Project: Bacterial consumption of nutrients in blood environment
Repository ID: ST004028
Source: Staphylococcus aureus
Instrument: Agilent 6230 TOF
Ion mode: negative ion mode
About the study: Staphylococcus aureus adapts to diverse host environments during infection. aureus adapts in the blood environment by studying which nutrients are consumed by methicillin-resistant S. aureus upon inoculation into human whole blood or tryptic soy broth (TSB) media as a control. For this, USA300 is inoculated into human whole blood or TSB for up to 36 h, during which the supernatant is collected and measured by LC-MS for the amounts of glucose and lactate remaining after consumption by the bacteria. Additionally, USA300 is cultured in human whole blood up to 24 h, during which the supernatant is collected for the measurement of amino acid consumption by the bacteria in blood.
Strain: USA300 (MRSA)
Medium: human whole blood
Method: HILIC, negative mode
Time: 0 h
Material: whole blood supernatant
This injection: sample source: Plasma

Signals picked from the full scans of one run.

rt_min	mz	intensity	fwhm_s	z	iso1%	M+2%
16.84	362.934	8.4e3	8	-	-	-
16.88	234.917	9.6e3	25	-	-	-
16.89	168.980	8.9e3	128	-	-	-
16.89	231.955	7.5e3	118	-	-	-
16.91	155.005	3.7e4	110	-	-	-
16.91	312.905	6.7e3	10	-	-	-
16.93	211.963	8.9e3	4	-	-	-
16.96	262.927	8.0e3	35	-	-	-
16.96	446.876	6.3e3	18	-	-	-
16.98	240.932	1.0e4	62	-	-	-
16.98	466.875	7.5e3	14	-	-	-
16.99	294.947	7.5e3	8	-	-	-
17.01	258.920	9.7e3	84	-	-	-
17.01	175.964	8.5e3	26	-	-	-
17.03	294.892	6.6e3	8	-	-	-
17.04	196.952	1.2e4	37	-	-	-
17.04	186.971	8.4e3	104	-	-	-
17.04	362.933	8.1e3	6	-	-	-
17.06	436.876	6.6e3	29	-	-	-
17.08	209.958	1.7e4	29	-	-	-
17.08	160.973	9.1e3	50	-	-	-
17.08	354.924	7.4e3	10	-	-	-
17.08	252.937	6.8e3	18	-	-	-
17.08	358.987	6.8e3	144	-	-	-
17.13	1021.579	1.2e4	6	-	-	-
17.19	276.921	6.3e3	19	-	-	-
17.19	360.885	6.2e3	35	-	-	-
17.24	466.868	7.3e3	40	-	-	-
17.26	452.859	7.2e3	35	-	-	-
17.28	211.959	8.3e3	7	-	-	-
17.28	175.966	7.6e3	39	-	-	-
17.29	368.898	1.2e4	227	-	-	-
17.29	240.929	9.7e3	10	-	-	-
17.29	312.906	6.7e3	6	-	-	-
17.29	424.890	6.5e3	43	-	-	-
17.31	236.948	7.1e3	7	-	-	-
17.33	484.865	6.4e3	12	-	-	-
17.33	143.984	6.4e3	35	-	-	-
17.34	206.960	6.6e3	22	-	-	-
17.36	90.135	1.6e4	13	-	-	-
17.38	252.939	6.9e3	7	-	-	-
17.38	322.918	6.8e3	10	-	-	-
17.39	472.882	7.8e3	29	-	-	-
17.41	250.962	1.2e4	76	-	-	-
17.41	262.929	9.0e3	20	-	-	-
17.41	508.848	6.2e3	20	-	-	-
17.43	312.911	6.5e3	9	-	-	-
17.44	398.902	8.2e3	215	-	-	-
17.46	352.916	6.9e3	5	-	-	-
17.48	506.866	7.6e3	11	-	-	-
17.48	528.840	6.4e3	20	-	-	-
17.49	196.952	1.1e4	37	-	-	-
17.49	211.959	8.9e3	9	-	-	-
17.49	206.956	7.0e3	22	-	-	-
17.51	216.936	1.4e4	278	-	-	-
17.51	454.850	6.4e3	8	-	-	-
17.51	456.864	6.3e3	55	-	-	-
17.53	209.959	1.8e4	6	-	-	-
17.53	136.863	8.2e3	427	-	-	-
17.54	362.930	9.3e3	53	-	-	-
17.54	374.905	7.1e3	82	-	-	-
17.54	284.940	6.3e3	7	-	-	-
17.56	346.907	1.0e4	120	-	-	-
17.56	289.942	9.8e3	101	-	-	-
17.56	312.907	7.3e3	21	-	-	-
17.61	500.852	7.4e3	47	-	-	-
17.66	460.870	7.7e3	40	-	-	-
17.66	454.859	6.2e3	18	-	-	-
17.68	190.930	9.0e3	177	-	-	-
17.69	211.955	9.3e3	14	-	-	-
17.69	234.916	9.1e3	158	-	-	-
17.71	111.865	1.2e4	5	-	-	-
17.74	352.913	8.4e3	13	-	-	-
17.74	522.832	7.9e3	110	-	-	-
17.74	452.857	6.7e3	48	-	-	-
17.74	116.926	6.2e3	11	-	-	-
17.76	294.893	7.7e3	13	-	-	-
17.76	528.844	6.5e3	32	-	-	-
17.78	550.857	7.4e3	32	-	-	-
17.78	530.826	6.4e3	26	-	-	-
17.79	281.939	8.2e3	74	-	-	-
17.79	322.921	7.4e3	27	-	-	-
17.81	482.854	6.3e3	20	-	-	-
17.83	276.925	6.9e3	38	-	-	-
17.84	212.960	1.1e4	12	-	-	-
17.86	211.957	8.1e3	16	-	-	-
17.88	444.888	6.8e3	15	-	-	-
17.88	206.960	6.3e3	32	-	-	-
17.89	1035.817	7.6e3	8	-	-	-
17.91	306.927	9.2e3	8	-	-	-
17.91	236.949	7.2e3	28	-	-	-
17.91	484.872	6.7e3	34	-	-	-
17.91	422.863	6.2e3	92	-	-	-
17.94	346.910	1.0e4	6	-	-	-
17.96	306.923	9.3e3	21	-	-	-
17.99	446.877	6.8e3	67	-	-	-
18.01	212.955	1.2e4	8	-	-	-
18.01	240.931	9.2e3	28	-	-	-
18.01	454.856	7.0e3	7	-	-	-
18.01	400.896	6.5e3	71	-	-	-
18.03	250.964	9.2e3	6	-	-	-
18.03	472.883	8.2e3	21	-	-	-
18.03	532.827	6.3e3	8	-	-	-
18.04	322.918	7.8e3	14	-	-	-
18.04	276.920	6.5e3	10	-	-	-
18.06	190.933	7.5e3	21	-	-	-
18.09	278.925	1.3e4	116	-	-	-
18.09	352.913	6.8e3	16	-	-	-
18.11	196.952	1.1e4	57	-	-	-
18.11	175.964	8.8e3	113	-	-	-
18.14	362.880	1.4e4	86	-	-	-
18.14	362.934	8.7e3	11	-	-	-
18.14	454.858	7.8e3	10	-	-	-
18.14	566.852	6.6e3	36	-	-	-
18.16	290.937	8.6e3	27	-	-	-
18.18	186.971	9.0e3	32	-	-	-
18.18	205.961	7.7e3	36	-	-	-
18.19	240.930	9.7e3	9	-	-	-
18.19	294.947	7.6e3	5	-	-	-
18.21	258.921	8.4e3	16	-	-	-
18.21	252.935	6.4e3	15	-	-	-
18.23	392.897	1.1e4	167	1	26	-
18.23	216.937	1.1e4	12	-	-	-
18.23	289.942	8.4e3	37	-	-	-
18.23	524.831	6.6e3	127	-	-	-
18.24	528.841	6.5e3	30	-	-	-
18.24	446.882	6.2e3	16	-	-	-
18.26	171.064	8.6e3	384	-	-	-
18.28	362.931	8.4e3	29	-	-	-
18.28	482.859	6.3e3	42	-	-	-
18.29	212.954	1.1e4	12	-	-	-
18.29	137.007	7.9e3	33	-	-	-
18.31	290.932	8.6e3	9	-	-	-
18.31	294.892	7.9e3	32	-	-	-
18.31	234.919	7.5e3	7	-	-	-
18.33	211.958	7.9e3	8	-	-	-
18.33	506.861	7.6e3	108	-	-	-
18.36	358.987	6.2e3	57	-	-	-
18.39	206.959	6.8e3	48	-	-	-
18.41	240.933	9.6e3	24	-	-	-
18.41	322.921	7.8e3	58	-	-	-
18.43	1038.000	1.1e4	80	-	-	-
18.44	472.887	9.0e3	36	-	-	-
18.46	482.866	6.2e3	9	-	-	-
18.48	276.923	6.7e3	42	-	-	-
18.49	436.876	7.3e3	79	-	-	-
18.49	446.875	6.7e3	13	-	-	-
18.51	456.868	6.4e3	29	-	-	-
18.51	154.899	6.2e3	23	-	-	-
18.56	190.933	7.6e3	17	-	-	-
18.56	544.833	7.0e3	74	-	-	-
18.56	466.873	6.9e3	26	-	-	-
18.59	360.880	6.3e3	14	-	-	-
18.61	211.960	9.2e3	27	-	-	-
18.61	294.948	8.8e3	20	-	-	-
18.61	452.859	7.0e3	57	-	-	-
18.63	484.870	6.5e3	55	-	-	-
18.64	506.865	7.6e3	21	-	-	-
18.66	190.930	6.9e3	14	-	-	-
18.68	392.898	1.2e4	120	-	-	-
18.68	258.920	8.5e3	31	-	-	-
18.68	566.846	6.9e3	7	-	-	-
18.68	284.945	6.4e3	8	-	-	-
18.71	362.935	7.4e3	9	-	-	-
18.73	308.922	8.2e3	133	-	-	-
18.73	436.878	8.1e3	23	-	-	-
18.73	474.872	6.6e3	12	-	-	-
18.74	289.944	8.1e3	16	-	-	-
18.74	294.893	7.1e3	17	-	-	-
18.74	550.857	7.0e3	65	-	-	-
18.76	462.852	7.0e3	45	-	-	-
18.78	354.918	8.0e3	9	-	-	-
18.78	374.907	6.8e3	87	-	-	-
18.78	342.992	6.2e3	12	-	-	-
18.81	388.885	9.6e3	253	-	-	-
18.81	186.972	8.9e3	47	-	-	-
18.81	490.866	6.8e3	21	-	-	-
18.83	444.882	7.1e3	16	-	-	-
18.83	308.925	7.1e3	11	-	-	-
18.83	528.847	6.5e3	10	-	-	-
18.84	111.867	1.3e4	8	-	-	-
18.84	508.856	6.9e3	21	-	-	-
18.86	205.958	7.7e3	10	-	-	-
18.86	360.884	7.2e3	43	-	-	-
18.88	258.923	7.8e3	11	-	-	-
18.93	466.876	8.0e3	44	-	-	-
18.93	424.892	6.2e3	22	-	-	-
18.94	111.860	1.2e4	7	-	-	-
18.96	252.934	7.8e3	14	-	-	-
18.96	294.947	7.7e3	4	-	-	-
18.96	500.852	6.6e3	88	-	-	-
18.98	90.134	1.6e4	15	-	-	-
18.98	276.924	7.2e3	24	-	-	-
19.01	346.908	1.1e4	83	-	-	-
19.01	262.928	9.8e3	100	-	-	-
19.01	436.879	7.5e3	5	-	-	-
19.03	234.916	8.4e3	25	-	-	-
19.03	486.867	7.4e3	96	-	-	-
19.04	155.004	3.5e4	18	-	-	-
19.04	352.917	6.8e3	15	-	-	-
19.04	490.872	6.2e3	4	-	-	-
19.06	236.948	7.5e3	25	-	-	-
19.08	444.890	8.5e3	38	-	-	-
19.08	137.006	7.6e3	68	-	-	-
19.09	284.944	6.7e3	14	-	-	-
19.09	530.829	6.2e3	93	-	-	-
19.11	206.958	6.8e3	97	-	-	-
19.13	306.924	9.7e3	170	-	-	-
19.13	231.954	7.5e3	58	-	-	-
19.13	252.935	6.8e3	4	-	-	-
19.16	472.886	1.0e4	48	-	-	-
19.16	234.918	7.9e3	9	-	-	-
19.16	959.996	7.3e3	230	-	-	-
19.19	532.830	7.3e3	108	-	-	-
19.19	190.933	7.0e3	6	-	-	-
19.21	111.863	1.3e4	18	-	-	-
19.21	438.879	9.9e3	164	-	-	-
19.23	155.008	3.2e4	6	-	-	-
19.23	276.921	6.4e3	8	-	-	-
19.24	209.956	1.7e4	6	-	-	-
19.24	190.930	6.9e3	41	-	-	-
19.26	338.901	7.9e3	42	-	-	-
19.26	462.852	6.7e3	41	-	-	-
19.26	490.872	6.3e3	15	-	-	-
19.28	240.931	1.0e4	78	-	-	-
19.28	234.915	7.4e3	5	-	-	-
19.28	474.878	6.8e3	16	-	-	-
19.28	484.871	6.5e3	36	-	-	-
19.29	362.887	1.6e4	25	-	-	-
19.29	376.908	9.8e3	309	-	-	-
19.29	460.869	8.1e3	144	-	-	-
19.29	452.859	6.6e3	37	-	-	-
19.29	456.863	6.5e3	34	-	-	-
19.31	289.941	9.2e3	112	-	-	-
19.33	506.868	6.8e3	6	-	-	-
19.34	212.956	1.1e4	72	-	-	-
19.36	1037.995	9.4e3	5	-	-	-
19.36	508.856	6.3e3	7	-	-	-
19.38	470.867	6.5e3	24	-	-	-
19.38	284.943	6.2e3	12	-	-	-
19.39	346.907	1.1e4	40	-	-	-
19.39	234.918	9.0e3	8	-	-	-
19.39	444.891	8.5e3	14	-	-	-
19.39	550.854	8.2e3	17	-	-	-
19.41	482.861	6.7e3	82	-	-	-
19.43	209.957	1.8e4	6	-	-	-
19.43	258.921	8.9e3	54	-	-	-
19.43	186.971	8.4e3	42	-	-	-
19.43	211.960	7.5e3	14	-	-	-
19.44	362.931	8.4e3	14	-	-	-
19.44	1038.012	7.6e3	9	-	-	-
19.44	582.842	6.4e3	19	-	-	-
19.44	464.847	6.3e3	113	-	-	-
19.46	168.980	8.8e3	91	-	-	-
19.46	175.964	7.3e3	6	-	-	-
19.46	446.879	6.7e3	47	-	-	-
19.48	196.951	1.0e4	28	-	-	-
19.49	1021.603	1.2e4	10	-	-	-
19.49	354.925	8.0e3	18	-	-	-
19.51	506.867	7.7e3	11	-	-	-
19.51	498.840	6.3e3	18	-	-	-
19.54	362.928	9.1e3	11	-	-	-
19.54	159.060	6.5e3	33	-	-	-
19.56	550.860	8.2e3	23	-	-	-
19.56	236.950	7.3e3	39	-	-	-
19.56	175.968	6.9e3	7	-	-	-
19.56	190.934	6.3e3	17	-	-	-
19.59	466.869	6.8e3	16	-	-	-
19.61	544.836	7.2e3	236	-	-	-
19.63	1037.997	9.6e3	11	-	-	-
19.63	354.922	7.4e3	11	-	-	-
19.63	446.877	6.6e3	8	-	-	-
19.66	362.881	1.5e4	76	-	-	-
19.66	294.946	7.1e3	38	-	-	-
19.68	454.857	6.8e3	46	-	-	-
19.69	111.858	1.3e4	20	-	-	-
19.71	398.906	6.8e3	9	-	-	-
19.71	474.872	6.5e3	39	-	-	-
19.73	155.008	3.3e4	13	-	-	-
19.74	352.909	7.1e3	20	-	-	-
19.74	338.901	7.0e3	79	-	-	-
19.76	486.867	7.2e3	40	-	-	-
19.76	454.859	6.6e3	70	-	-	-
19.81	274.950	1.2e4	10	-	-	-
19.83	216.934	1.2e4	47	-	-	-
19.84	128.973	1.5e4	12	-	-	-
19.86	444.885	7.3e3	27	-	-	-
19.88	374.904	6.5e3	50	-	-	-
19.89	216.937	1.1e4	7	-	-	-
19.89	1038.015	9.1e3	14	-	-	-
19.89	362.934	8.3e3	6	-	-	-
19.91	528.843	6.6e3	71	-	-	-
19.93	276.925	6.8e3	27	-	-	-
19.93	434.869	6.4e3	67	-	-	-
19.94	111.856	1.3e4	4	-	-	-
19.94	352.915	7.6e3	49	-	-	-
19.96	90.130	1.7e4	31	-	-	-
19.96	137.006	8.0e3	43	-	-	-
19.96	322.922	7.6e3	72	-	-	-
19.98	212.953	1.1e4	12	-	-	-
19.98	356.915	1.0e4	97	-	-	-
19.98	354.921	8.0e3	9	-	-	-
19.98	466.874	7.7e3	89	-	-	-
19.98	500.850	7.7e3	41	-	-	-
19.98	252.937	6.6e3	25	-	-	-
19.99	360.883	6.8e3	22	-	-	-
20.01	484.873	6.8e3	15	-	-	-
20.01	456.869	6.3e3	19	-	-	-
20.03	508.855	6.1e3	6	-	-	-
20.04	550.860	8.0e3	17	-	-	-
20.07	209.956	1.8e4	31	-	-	-
20.07	500.855	6.2e3	47	-	-	-
20.11	1038.000	9.7e3	11	-	-	-
20.17	284.943	7.2e3	11	-	-	-
20.17	456.866	6.5e3	46	-	-	-
20.19	212.960	1.3e4	16	-	-	-
20.19	294.893	7.7e3	31	-	-	-
20.21	168.981	8.5e3	11	-	-	-
20.21	258.923	7.4e3	10	-	-	-
20.22	550.852	7.1e3	5	-	-	-
20.22	464.846	7.0e3	197	-	-	-
20.22	422.862	6.5e3	16	-	-	-
20.22	252.936	6.3e3	16	-	-	-
20.24	436.875	8.5e3	88	-	-	-
20.24	354.922	7.7e3	13	-	-	-
20.24	460.865	6.3e3	12	-	-	-
20.24	524.838	6.2e3	7	-	-	-
20.26	190.932	7.5e3	48	-	-	-
20.26	175.965	6.8e3	11	-	-	-
20.26	400.901	6.5e3	33	-	-	-
20.26	422.858	6.4e3	18	-	-	-
20.27	209.959	1.8e4	7	-	-	-
20.27	203.965	1.1e4	262	-	-	-
20.31	362.934	9.1e3	13	-	-	-
20.32	290.935	9.4e3	10	-	-	-
20.34	240.932	1.0e4	92	-	-	-
20.37	111.863	1.2e4	11	-	-	-
20.37	354.926	7.9e3	11	-	-	-
20.39	262.929	9.7e3	80	-	-	-
20.39	490.870	7.1e3	34	-	-	-
20.39	434.869	6.4e3	27	-	-	-
20.41	196.952	1.0e4	17	-	-	-
20.41	358.987	6.7e3	94	-	-	-
20.42	175.964	8.1e3	54	-	-	-
20.44	155.007	3.3e4	14	-	-	-
20.44	186.972	9.0e3	69	-	-	-
20.47	506.863	8.0e3	66	-	-	-
20.49	362.887	1.4e4	9	-	-	-
20.52	1037.998	8.9e3	8	-	-	-
20.52	452.857	7.3e3	54	-	-	-
20.52	474.873	6.6e3	55	-	-	-
20.54	209.933	1.8e4	8	-	-	-
20.54	209.969	1.7e4	8	-	-	-
20.54	294.946	8.7e3	43	-	-	-
20.54	312.910	7.5e3	15	-	-	-
20.61	274.947	1.5e4	108	-	-	-
20.62	1038.018	8.9e3	34	-	-	-
20.62	113.609	8.0e3	9	-	-	-
20.62	528.843	6.3e3	22	-	-	-
20.64	211.959	9.6e3	12	-	-	-
20.64	506.869	8.0e3	19	-	-	-
20.66	432.869	8.0e3	291	-	-	-
20.67	252.937	7.9e3	18	-	-	-
20.67	500.853	7.4e3	37	-	-	-
20.67	490.862	6.2e3	7	-	-	-
20.69	532.832	7.1e3	60	-	-	-
20.69	137.004	6.4e3	9	-	-	-
20.71	155.005	3.6e4	35	-	-	-
20.71	212.957	1.2e4	14	-	-	-
20.71	482.861	6.4e3	27	-	-	-
20.72	424.893	6.9e3	18	-	-	-
20.74	290.934	9.7e3	10	-	-	-
20.74	262.930	8.9e3	23	-	-	-
20.76	284.948	6.7e3	23	-	-	-
20.77	460.870	7.2e3	35	-	-	-
20.77	398.903	7.1e3	58	-	-	-
20.77	470.866	6.2e3	16	-	-	-
20.77	443.899	6.2e3	63	-	-	-
20.79	209.960	1.9e4	9	-	-	-
20.79	362.884	1.5e4	6	-	-	-
20.81	90.133	1.6e4	34	-	-	-
20.81	212.959	1.3e4	30	-	-	-
20.81	362.933	8.6e3	38	-	-	-
20.81	289.939	8.0e3	10	-	-	-
20.81	322.926	7.0e3	10	-	-	-
20.81	452.864	6.8e3	9	-	-	-
20.82	352.911	7.8e3	30	-	-	-
20.82	490.868	6.9e3	35	-	-	-
20.84	354.922	8.6e3	50	-	-	-
20.84	276.924	6.8e3	38	-	-	-
20.86	290.940	1.1e4	8	-	-	-
20.87	472.888	1.0e4	166	-	-	-
20.87	322.922	7.3e3	15	-	-	-
20.87	444.886	7.3e3	8	-	-	-
20.89	362.881	1.4e4	17	-	-	-
20.89	400.895	6.3e3	12	-	-	-
20.91	308.922	9.0e3	137	-	-	-
20.91	566.854	7.7e3	132	-	-	-
20.92	236.950	7.9e3	6	-	-	-
20.92	482.860	7.1e3	96	-	-	-
